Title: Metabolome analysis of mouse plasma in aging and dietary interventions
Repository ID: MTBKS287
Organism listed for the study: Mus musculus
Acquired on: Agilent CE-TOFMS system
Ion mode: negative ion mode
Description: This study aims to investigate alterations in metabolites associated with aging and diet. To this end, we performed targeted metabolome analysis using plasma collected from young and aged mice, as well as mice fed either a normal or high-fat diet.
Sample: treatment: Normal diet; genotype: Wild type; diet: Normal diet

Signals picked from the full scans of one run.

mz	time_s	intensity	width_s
118.730	618	1.7e3	3
61.090	619	3.1e3	6
94.988	619	2.0e3	5
61.500	619	1.8e3	9
60.121	620	9.2e3	5
61.482	620	1.8e3	6
60.854	621	2.6e3	6
60.582	622	3.6e3	4
60.831	622	2.8e3	8
118.388	622	2.0e3	5
121.663	622	1.6e3	4
194.984	624	2.0e3	11
92.336	624	2.7e3	4
123.991	624	2.0e3	13
92.191	625	4.2e3	3
124.036	625	2.4e3	12
121.234	625	2.3e3	5
121.381	625	1.9e3	3
120.204	626	7.2e3	5
60.202	626	6.4e3	15
194.988	626	1.7e3	7
60.745	626	3.1e3	7
60.922	626	2.7e3	6
121.278	626	2.1e3	7
118.375	626	2.1e3	5
120.562	627	3.8e3	6
61.254	628	2.2e3	7
60.945	628	2.5e3	6
123.992	628	1.8e3	7
60.772	629	2.9e3	3
106.021	629	1.8e3	17
60.093	630	1.0e4	46
120.651	630	3.4e3	4
118.781	630	1.6e3	4
59.855	630	9.3e3	4
120.275	631	5.4e3	5
152.059	631	1.9e3	9
118.959	631	1.7e3	4
92.560	631	1.6e3	7
145.009	632	1.3e4	3
